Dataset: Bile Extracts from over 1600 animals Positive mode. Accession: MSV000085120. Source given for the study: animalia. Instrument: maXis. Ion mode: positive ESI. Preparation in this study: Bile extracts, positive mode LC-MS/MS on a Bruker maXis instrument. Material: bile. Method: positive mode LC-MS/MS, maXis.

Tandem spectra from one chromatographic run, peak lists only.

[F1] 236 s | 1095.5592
500.288 : 2
499.295 : 5
498.289 : 15
483.295 : 2
482.285 : 7
481.278 : 9
480.276 : 34
466.278 : 3
465.283 : 11
464.279 : 32
463.268 : 31
462.266 : 100
338.253 : 4
337.251 : 14

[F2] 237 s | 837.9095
499.295 : 4
498.296 : 4
498.260 : 4
483.291 : 4
482.288 : 16
481.289 : 5
480.277 : 9
466.282 : 13
466.245 : 6
465.285 : 28
464.285 : 100
464.162 : 5
463.264 : 13
462.268 : 35
458.240 : 3
339.258 : 4
337.249 : 13
161.135 : 5

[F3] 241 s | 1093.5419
536.260 : 5
515.284 : 5
514.286 : 19
498.288 : 3
497.269 : 7
496.273 : 21
482.292 : 13
481.280 : 3
480.270 : 16
479.266 : 32
479.189 : 4
478.258 : 100
466.286 : 7
465.285 : 15
464.283 : 70
462.270 : 7
353.253 : 5
126.026 : 4

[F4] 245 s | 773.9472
517.301 : 3
516.297 : 11
500.290 : 3
499.289 : 8
498.287 : 28
482.277 : 4
481.280 : 13
480.276 : 42
464.267 : 9
463.269 : 29
462.266 : 100
338.257 : 4
337.251 : 16
319.242 : 3

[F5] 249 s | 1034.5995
1032.599 : 5
1031.596 : 8
517.301 : 5
516.297 : 13
500.288 : 4
499.290 : 11
498.287 : 36
482.279 : 6
481.280 : 21
480.277 : 62
465.267 : 2
464.267 : 10
463.270 : 32
462.266 : 100
338.255 : 4
337.251 : 14
319.241 : 2

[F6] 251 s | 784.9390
540.285 : 12
539.284 : 31
538.281 : 100
521.273 : 7
520.272 : 27
516.298 : 9
502.265 : 8
499.289 : 7
498.286 : 22
482.273 : 7
481.278 : 17
480.278 : 52
464.266 : 9
463.271 : 29
462.265 : 89
413.263 : 9
338.253 : 5
337.252 : 21

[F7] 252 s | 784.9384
540.281 : 10
539.283 : 37
538.280 : 100
521.279 : 8
520.270 : 23
516.302 : 9
502.261 : 8
499.290 : 7
498.289 : 16
484.251 : 5
482.274 : 6
481.280 : 15
480.276 : 46
464.267 : 8
463.269 : 26
462.266 : 99
413.263 : 7
337.252 : 18

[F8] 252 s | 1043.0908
1033.597 : 14
1032.602 : 22
1031.597 : 39
540.286 : 12
539.284 : 31
538.281 : 100
520.276 : 8
517.304 : 14
516.299 : 43
500.287 : 7
499.285 : 18
498.289 : 69
482.285 : 6
481.278 : 23
480.277 : 77
463.272 : 22
462.266 : 61
337.249 : 6

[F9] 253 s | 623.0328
623.032 : 98
558.018 : 33
541.008 : 14
540.005 : 100
478.993 : 6
477.989 : 41
475.993 : 26
457.983 : 8
455.988 : 20
415.970 : 16
413.975 : 14
395.966 : 4
393.971 : 25
373.962 : 6
353.954 : 5
351.962 : 9
331.954 : 14
289.944 : 8

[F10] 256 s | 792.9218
560.257 : 7
554.254 : 8
539.278 : 7
538.281 : 21
536.245 : 4
520.259 : 6
518.211 : 6
500.204 : 12
499.295 : 6
498.289 : 19
481.281 : 21
480.278 : 53
464.269 : 9
463.271 : 37
462.265 : 100
338.255 : 7
337.247 : 24
319.233 : 4

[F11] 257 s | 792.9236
560.256 : 7
554.238 : 5
539.277 : 8
538.285 : 28
520.281 : 7
518.223 : 6
516.304 : 5
500.214 : 14
499.283 : 7
498.286 : 19
481.281 : 18
480.277 : 46
464.266 : 8
463.271 : 32
462.267 : 100
338.255 : 6
337.250 : 25
275.102 : 5

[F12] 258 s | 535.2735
520.268 : 34
518.225 : 14
502.260 : 33
500.213 : 20
484.247 : 48
480.278 : 18
464.263 : 7
463.268 : 34
462.268 : 100
413.264 : 25
395.255 : 24
338.255 : 12
337.250 : 51
319.243 : 14
227.145 : 8
208.064 : 7
148.005 : 58
126.023 : 8

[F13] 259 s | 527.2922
521.279 : 13
520.263 : 57
503.267 : 13
502.260 : 45
485.248 : 14
484.246 : 41
480.282 : 21
464.273 : 13
463.272 : 26
462.267 : 100
413.265 : 33
395.254 : 26
338.256 : 17
337.252 : 52
319.242 : 22
227.147 : 14
148.005 : 72
126.025 : 13

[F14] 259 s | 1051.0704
1032.595 : 9
1031.591 : 13
560.265 : 5
540.279 : 6
539.282 : 35
538.281 : 100
520.274 : 9
517.301 : 10
516.299 : 31
499.291 : 19
498.290 : 45
482.283 : 7
481.282 : 17
480.278 : 53
464.278 : 6
463.272 : 15
462.267 : 41
337.257 : 6

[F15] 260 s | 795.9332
560.267 : 23
540.285 : 9
539.285 : 17
538.278 : 66
520.270 : 16
500.209 : 13
499.286 : 11
498.284 : 26
482.284 : 12
481.273 : 14
480.279 : 44
464.263 : 11
463.273 : 43
462.266 : 100
395.263 : 7
338.257 : 8
337.254 : 39
319.237 : 8

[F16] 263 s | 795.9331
561.251 : 9
560.262 : 23
539.290 : 14
538.283 : 72
521.265 : 6
520.268 : 15
516.292 : 11
504.312 : 7
499.283 : 8
498.287 : 25
481.283 : 17
480.275 : 43
464.279 : 14
463.271 : 27
463.227 : 9
462.268 : 100
413.266 : 6
337.254 : 19

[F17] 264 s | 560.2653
560.260 : 100
554.249 : 5
524.231 : 6
523.204 : 4
505.312 : 4
465.281 : 4
464.289 : 6
379.302 : 4
339.267 : 5
242.174 : 4
225.168 : 4
213.166 : 5
201.176 : 5
199.147 : 5
161.125 : 5
148.005 : 4
147.118 : 5
126.024 : 12

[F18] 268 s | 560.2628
560.264 : 100
558.231 : 3
508.212 : 3
505.317 : 3
464.268 : 8
379.305 : 3
340.274 : 3
339.270 : 6
321.258 : 3
243.211 : 4
241.198 : 3
215.182 : 4
211.155 : 3
208.055 : 4
199.154 : 4
139.119 : 3
126.025 : 3
109.105 : 5

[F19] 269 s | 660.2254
465.289 : 39
464.278 : 100
354.174 : 12
340.274 : 19
339.267 : 31
328.160 : 10
321.253 : 20
243.179 : 10
241.193 : 10
229.195 : 10
229.162 : 26
215.179 : 17
211.146 : 11
208.063 : 23
201.165 : 17
147.120 : 11
135.118 : 9
126.027 : 26

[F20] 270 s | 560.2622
560.263 : 100
558.233 : 4
557.203 : 3
524.235 : 3
464.283 : 8
368.184 : 6
354.173 : 3
339.266 : 6
338.251 : 3
321.246 : 5
229.125 : 3
215.167 : 4
214.083 : 3
211.149 : 3
203.177 : 5
201.164 : 5
161.129 : 6
126.022 : 7

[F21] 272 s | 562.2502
562.255 : 18
560.255 : 100
560.191 : 14
560.143 : 9
560.086 : 10
464.277 : 19
339.271 : 10
250.120 : 7
231.178 : 7
225.165 : 11
212.146 : 7
208.062 : 14
199.145 : 11
161.135 : 9
147.122 : 9
142.944 : 8
126.026 : 24
121.106 : 8

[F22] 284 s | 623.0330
623.032 : 96
558.017 : 35
541.004 : 12
540.007 : 100
478.981 : 6
477.989 : 38
475.993 : 22
457.988 : 8
455.988 : 22
415.973 : 15
413.978 : 15
395.968 : 6
393.972 : 20
351.959 : 10
331.951 : 13
290.928 : 7
289.942 : 7
287.949 : 6

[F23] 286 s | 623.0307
623.032 : 94
558.018 : 31
541.004 : 11
540.007 : 100
477.988 : 43
475.993 : 23
457.982 : 5
455.986 : 19
415.973 : 15
413.977 : 13
393.971 : 23
353.953 : 5
351.954 : 7
333.951 : 5
331.953 : 11
289.943 : 7
287.946 : 5
269.938 : 6

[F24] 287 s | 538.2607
522.239 : 13
521.244 : 36
520.241 : 100
503.239 : 22
502.306 : 8
502.230 : 29
484.251 : 21
413.279 : 18
413.244 : 12
395.243 : 15
299.060 : 14
257.103 : 10
253.192 : 10
223.076 : 9
201.164 : 10
159.117 : 11
148.005 : 71
147.984 : 9

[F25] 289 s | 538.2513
538.250 : 100
522.268 : 5
522.231 : 5
521.240 : 8
520.250 : 23
520.160 : 4
502.240 : 14
485.255 : 7
484.257 : 21
459.242 : 3
441.335 : 10
413.263 : 12
395.257 : 7
395.208 : 3
359.240 : 5
337.268 : 3
219.181 : 3
148.004 : 35

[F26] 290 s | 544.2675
544.269 : 100
526.257 : 4
526.194 : 3
525.235 : 3
508.256 : 4
488.247 : 3
339.267 : 3
327.031 : 3
150.008 : 4
148.002 : 6
128.026 : 3
115.082 : 4

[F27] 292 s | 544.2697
544.272 : 100
538.253 : 6
529.279 : 6
526.263 : 5
518.210 : 7
487.290 : 6
441.344 : 5
337.245 : 6
293.210 : 5
241.175 : 5

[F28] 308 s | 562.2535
562.246 : 7
560.261 : 100
560.146 : 6
465.242 : 7
464.284 : 10
382.211 : 8
339.272 : 11
321.246 : 7
243.204 : 8
229.192 : 16
223.091 : 8
220.177 : 6
215.143 : 6
211.150 : 7
208.066 : 8
148.004 : 9
142.946 : 6
133.100 : 9

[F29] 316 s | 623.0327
623.032 : 90
558.018 : 32
541.012 : 13
540.005 : 100
477.990 : 38
475.995 : 24
457.981 : 9
455.985 : 22
415.971 : 16
413.974 : 17
393.972 : 25
352.941 : 5
351.960 : 9
333.948 : 7
331.956 : 14
289.943 : 10
269.942 : 6
245.939 : 5

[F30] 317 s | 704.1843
644.995 : 7
644.015 : 24
643.960 : 11
554.235 : 6
527.262 : 5
510.269 : 6
510.222 : 5
509.242 : 25
509.190 : 7
508.244 : 100
508.185 : 19
488.256 : 6
487.251 : 5
359.019 : 5
184.069 : 6
109.106 : 6

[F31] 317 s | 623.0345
623.032 : 83
559.022 : 5
558.014 : 32
541.005 : 11
540.007 : 100
478.990 : 5
477.987 : 38
475.994 : 24
457.979 : 7
455.987 : 18
415.972 : 14
413.974 : 15
393.969 : 19
353.950 : 6
351.958 : 11
331.953 : 12
329.960 : 5
289.946 : 7

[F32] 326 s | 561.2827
546.319 : 4
464.281 : 10
441.342 : 7
382.209 : 3
339.276 : 6
311.268 : 3
245.199 : 4
226.176 : 3
214.984 : 3
205.157 : 3
187.150 : 3
160.948 : 7
149.134 : 3
148.005 : 4
144.940 : 10
142.939 : 100
142.895 : 6
126.025 : 5

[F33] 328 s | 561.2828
539.231 : 7
524.285 : 7
506.226 : 8
464.292 : 7
441.336 : 8
368.188 : 7
321.256 : 8
297.120 : 7
245.197 : 6
229.158 : 7
208.067 : 12
203.196 : 6
177.131 : 12
161.129 : 7
149.138 : 12
148.007 : 14
142.939 : 100
131.090 : 6

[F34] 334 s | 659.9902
466.370 : 5
466.283 : 10
465.279 : 30
464.285 : 100
354.171 : 7
354.126 : 5
344.186 : 4
340.270 : 15
339.259 : 15
330.163 : 5
328.156 : 6
321.265 : 4
302.146 : 13
229.160 : 11
215.182 : 7
189.162 : 6
149.136 : 5
126.008 : 7

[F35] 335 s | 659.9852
466.304 : 6
465.280 : 31
464.285 : 100
356.190 : 6
354.176 : 8
339.270 : 10
330.190 : 6
328.158 : 5
321.255 : 8
276.126 : 5
257.175 : 6
243.208 : 8
239.182 : 6
222.075 : 5
215.184 : 11
208.073 : 7
185.131 : 6
161.137 : 5

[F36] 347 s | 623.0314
623.031 : 99
558.018 : 33
541.006 : 13
540.007 : 100
478.976 : 5
477.988 : 40
475.990 : 21
457.980 : 7
455.986 : 18
415.974 : 16
413.974 : 17
393.971 : 28
353.954 : 5
351.954 : 11
331.951 : 12
329.956 : 5
309.952 : 6
289.942 : 8

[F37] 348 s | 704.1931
644.005 : 25
560.231 : 5
555.263 : 5
526.248 : 7
511.246 : 5
510.242 : 14
509.254 : 17
508.247 : 100
508.189 : 17
356.059 : 5
194.102 : 5
184.076 : 22
164.923 : 9

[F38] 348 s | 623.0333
623.031 : 92
558.017 : 33
541.011 : 12
540.005 : 100
478.981 : 9
477.988 : 45
475.997 : 25
457.979 : 7
455.986 : 23
415.971 : 16
413.974 : 19
393.969 : 22
353.952 : 7
351.962 : 9
349.969 : 7
331.953 : 11
290.928 : 6
289.941 : 9

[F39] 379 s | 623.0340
623.030 : 97
558.016 : 37
541.007 : 14
540.005 : 100
477.989 : 40
475.992 : 25
457.984 : 8
455.989 : 19
415.974 : 16
413.979 : 20
395.967 : 6
393.974 : 24
351.961 : 12
331.951 : 10
329.957 : 6
289.941 : 8
269.939 : 7
125.992 : 7

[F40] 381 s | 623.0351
623.031 : 81
558.018 : 37
541.012 : 9
540.007 : 100
477.990 : 48
475.994 : 26
457.979 : 7
455.988 : 25
415.973 : 16
413.981 : 14
395.967 : 8
393.971 : 25
351.960 : 12
331.950 : 16
289.941 : 11
287.950 : 7
269.936 : 7
125.993 : 8

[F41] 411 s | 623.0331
623.032 : 97
558.016 : 34
541.010 : 15
540.005 : 100
477.987 : 47
475.992 : 27
457.984 : 9
455.984 : 20
415.970 : 17
413.981 : 15
395.967 : 7
393.972 : 25
373.969 : 7
351.957 : 10
331.959 : 12
329.955 : 10
311.942 : 7
289.939 : 8

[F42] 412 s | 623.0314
623.033 : 89
558.015 : 37
541.011 : 10
540.006 : 100
477.988 : 41
475.992 : 28
457.982 : 7
455.985 : 22
415.975 : 13
413.971 : 15
395.969 : 9
393.971 : 24
351.961 : 8
331.951 : 12
311.951 : 6
289.942 : 7
287.945 : 6
269.932 : 6

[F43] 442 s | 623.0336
623.029 : 100
558.016 : 33
540.987 : 11
540.009 : 90
477.985 : 44
477.938 : 12
475.990 : 26
455.986 : 23
415.961 : 12
413.978 : 17
393.971 : 23
373.963 : 6
351.957 : 8
331.948 : 11
329.963 : 8
290.933 : 7
289.942 : 8
204.971 : 7

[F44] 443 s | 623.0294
623.034 : 100
558.017 : 27
541.012 : 16
540.008 : 92
478.985 : 9
477.988 : 43
475.988 : 22
457.974 : 8
455.989 : 20
415.969 : 23
413.975 : 10
395.963 : 9
393.966 : 22
373.949 : 7
351.963 : 11
331.953 : 18
311.944 : 7
267.939 : 7

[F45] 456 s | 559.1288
559.130 : 100
375.097 : 3
218.927 : 2
184.893 : 3

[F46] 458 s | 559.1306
559.131 : 100
278.435 : 3
226.958 : 4

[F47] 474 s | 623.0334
623.032 : 100
558.021 : 42
541.008 : 8
540.007 : 96
478.974 : 11
477.987 : 47
475.992 : 32
457.969 : 9
455.988 : 31
415.970 : 15
413.981 : 19
393.970 : 30
371.968 : 8
353.956 : 9
351.963 : 14
331.955 : 9
289.936 : 13
287.940 : 9

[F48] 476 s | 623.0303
623.033 : 92
558.014 : 47
541.007 : 13
540.004 : 100
477.990 : 43
475.997 : 27
457.974 : 8
455.981 : 19
415.976 : 15
413.975 : 17
393.970 : 27
353.955 : 11
351.954 : 13
331.946 : 21
329.959 : 8
289.943 : 10
287.949 : 7
125.990 : 8

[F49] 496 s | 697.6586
362.262 : 7
361.327 : 16
360.323 : 100
360.254 : 4
296.895 : 4
267.203 : 4
244.985 : 4
226.949 : 12
184.073 : 48
184.047 : 6

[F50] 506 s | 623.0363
623.032 : 90
558.022 : 47
541.012 : 16
540.007 : 100
477.986 : 41
475.996 : 38
455.986 : 19
415.970 : 25
414.966 : 8
413.980 : 21
393.965 : 21
373.971 : 10
353.958 : 11
351.957 : 8
331.960 : 12
289.943 : 12
269.938 : 8
216.931 : 9

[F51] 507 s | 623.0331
623.035 : 92
558.020 : 41
541.013 : 15
540.009 : 100
478.962 : 9
477.990 : 47
475.995 : 21
457.985 : 8
455.986 : 17
416.961 : 9
415.980 : 12
413.971 : 14
393.971 : 22
331.949 : 12
309.950 : 8
291.932 : 11
289.947 : 12
125.997 : 8

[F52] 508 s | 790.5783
790.576 : 10
732.518 : 6
731.503 : 12
731.450 : 8
729.484 : 6
607.503 : 4
605.423 : 4
352.900 : 3
226.951 : 7
216.931 : 4
200.955 : 6
185.078 : 12
185.047 : 4
184.074 : 100
163.999 : 3
158.967 : 4
146.984 : 14
141.158 : 4

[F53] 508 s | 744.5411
742.578 : 5
605.564 : 4
604.529 : 15
603.540 : 27
603.450 : 4
507.664 : 4
503.307 : 5
502.318 : 6
467.993 : 4
446.085 : 4
336.920 : 10
270.977 : 14
226.944 : 7
200.954 : 16
185.078 : 6
184.075 : 100
135.007 : 5
97.101 : 4

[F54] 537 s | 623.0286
623.035 : 100
558.013 : 33
540.003 : 83
539.887 : 9
477.983 : 53
475.984 : 12
455.981 : 22
415.978 : 11
415.943 : 9
413.977 : 9
393.974 : 25
353.954 : 10
351.962 : 13
349.963 : 9
269.938 : 8
226.947 : 15
216.918 : 18
200.956 : 11

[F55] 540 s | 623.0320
623.035 : 79
558.013 : 33
541.002 : 13
540.004 : 100
477.974 : 30
475.990 : 19
457.975 : 9
455.984 : 15
415.971 : 17
413.976 : 15
393.961 : 20
331.954 : 16
287.949 : 12
284.814 : 10
248.981 : 9
226.949 : 13
216.922 : 14
184.883 : 9

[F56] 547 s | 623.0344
623.033 : 100
558.013 : 25
541.006 : 14
540.006 : 96
478.985 : 14
477.984 : 40
476.002 : 18
415.979 : 14
413.982 : 14
393.962 : 19
393.941 : 21
351.959 : 19
331.957 : 13
291.939 : 12
289.951 : 16
226.948 : 25
216.915 : 18
158.967 : 15

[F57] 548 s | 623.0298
623.029 : 69
558.020 : 56
541.009 : 16
540.009 : 100
539.919 : 17
477.989 : 34
475.991 : 29
455.982 : 23
415.969 : 19
413.979 : 22
393.970 : 21
351.947 : 16
290.933 : 13
269.941 : 13
226.949 : 29
216.924 : 32
200.954 : 15
158.965 : 28

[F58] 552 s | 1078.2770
1078.273 : 100
554.720 : 7
430.911 : 7
429.081 : 7
404.930 : 8
378.809 : 7
360.034 : 7
359.037 : 12
357.075 : 9
355.056 : 13
299.042 : 8
294.931 : 11
254.904 : 7
226.950 : 20
226.910 : 8
225.039 : 9
167.056 : 9
158.962 : 12

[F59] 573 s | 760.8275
434.793 : 6
420.881 : 12
409.190 : 6
352.893 : 13
294.925 : 8
270.988 : 8
252.872 : 7
227.957 : 7
226.953 : 100
218.917 : 15
218.891 : 8
217.924 : 8
216.923 : 42
206.893 : 8
200.957 : 19
184.076 : 35
176.075 : 11
158.966 : 42

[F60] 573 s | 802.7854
584.786 : 7
473.835 : 7
464.211 : 6
430.920 : 6
394.872 : 6
392.882 : 6
362.934 : 7
324.892 : 10
294.937 : 6
272.971 : 7
270.968 : 13
243.938 : 7
226.952 : 100
216.925 : 6
200.944 : 21
184.072 : 8
158.963 : 24
158.926 : 6

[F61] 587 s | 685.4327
685.433 : 100
685.194 : 1

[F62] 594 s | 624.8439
623.033 : 27
622.956 : 3
622.886 : 3
622.029 : 100
558.996 : 4
558.021 : 5
539.995 : 11
539.939 : 3
477.986 : 6
476.003 : 3
289.944 : 4
266.937 : 3
226.956 : 30
218.925 : 9
216.924 : 22
200.955 : 5
200.940 : 4
158.964 : 20

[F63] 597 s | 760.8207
575.801 : 7
430.904 : 10
420.874 : 12
413.835 : 6
362.924 : 7
354.894 : 8
352.886 : 13
294.936 : 15
286.905 : 9
270.975 : 8
226.952 : 100
226.853 : 9
216.924 : 48
216.878 : 7
200.951 : 11
158.968 : 22
149.016 : 6
135.003 : 6

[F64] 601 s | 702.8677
362.926 : 11
351.121 : 3
292.870 : 3
227.953 : 5
226.949 : 100
226.902 : 7
226.846 : 3
216.930 : 6
192.955 : 3
159.980 : 3
158.964 : 42
158.937 : 3
133.089 : 3

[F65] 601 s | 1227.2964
1227.309 : 100
1225.321 : 92
1225.167 : 14
614.831 : 5
543.992 : 5
431.083 : 6
429.096 : 6
373.102 : 8
371.103 : 7
371.036 : 6
361.028 : 6
360.028 : 6
357.022 : 7
356.071 : 5
355.064 : 7
299.067 : 8
294.936 : 6
226.956 : 23

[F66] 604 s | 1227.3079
1227.300 : 100
1225.302 : 68
447.120 : 5
445.110 : 4
429.097 : 4
374.089 : 4
373.082 : 6
372.111 : 5
371.103 : 8
362.037 : 5
361.029 : 8
358.064 : 8
357.064 : 7
356.058 : 5
355.076 : 5
299.061 : 7
226.950 : 7
223.067 : 4

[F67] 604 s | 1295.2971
1229.318 : 15
1228.295 : 17
1227.319 : 22
1226.306 : 19
1225.280 : 27
730.145 : 25
729.151 : 30
616.149 : 20
615.138 : 36
544.115 : 15
543.117 : 41
542.130 : 42
541.123 : 100
469.097 : 17
468.107 : 15
467.094 : 37
285.044 : 18
226.957 : 16

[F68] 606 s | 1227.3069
1227.306 : 100
1225.312 : 75
1225.080 : 6
541.100 : 4
446.131 : 4
431.088 : 4
374.075 : 4
373.091 : 6
372.108 : 5
359.027 : 6
357.075 : 4
356.074 : 4
355.071 : 7
300.062 : 5
299.074 : 4
239.112 : 4
226.953 : 7
223.046 : 4

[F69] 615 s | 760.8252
515.908 : 5
420.876 : 6
362.923 : 13
354.961 : 6
352.895 : 16
336.922 : 10
294.941 : 11
286.045 : 6
284.919 : 5
270.967 : 6
268.930 : 5
226.954 : 100
226.899 : 8
218.923 : 20
216.920 : 53
200.949 : 15
158.969 : 24
135.004 : 9

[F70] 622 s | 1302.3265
1302.315 : 67
1300.335 : 100
1300.269 : 35
1300.132 : 8
1300.069 : 6
1299.316 : 51
1299.165 : 8
964.789 : 5
505.100 : 6
431.912 : 6
420.875 : 7
371.105 : 14
371.078 : 10
357.070 : 9
356.085 : 8
355.042 : 5
299.075 : 11
226.902 : 5

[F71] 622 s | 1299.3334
1299.335 : 100
541.122 : 20
446.120 : 21
431.087 : 25
430.086 : 18
429.095 : 45
415.043 : 17
374.110 : 15
373.088 : 29
372.102 : 36
371.102 : 46
359.025 : 15
358.070 : 15
357.055 : 18
356.068 : 34
355.076 : 88
300.063 : 24
299.060 : 27

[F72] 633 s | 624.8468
623.020 : 20
622.027 : 100
557.967 : 4
540.010 : 11
477.994 : 8
475.997 : 5
456.996 : 4
415.958 : 4
332.969 : 4
292.934 : 4
287.945 : 4
286.979 : 5
226.952 : 33
226.883 : 4
218.916 : 6
216.923 : 28
200.953 : 5
158.964 : 19

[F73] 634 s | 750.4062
712.383 : 18
712.330 : 9
711.380 : 66
711.273 : 7
710.383 : 69
710.284 : 16
709.378 : 100
709.244 : 11
693.361 : 6
311.003 : 9
276.942 : 8
270.943 : 6
243.943 : 6
239.097 : 8
226.949 : 31
216.923 : 9
167.049 : 6

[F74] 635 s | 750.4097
713.384 : 8
712.406 : 22
711.369 : 56
711.282 : 6
711.217 : 5
710.385 : 54
709.384 : 100
695.345 : 8
694.344 : 5
340.940 : 6
270.980 : 13
243.935 : 6
227.950 : 10
226.954 : 26
216.924 : 8
200.959 : 5
158.969 : 16
135.000 : 13
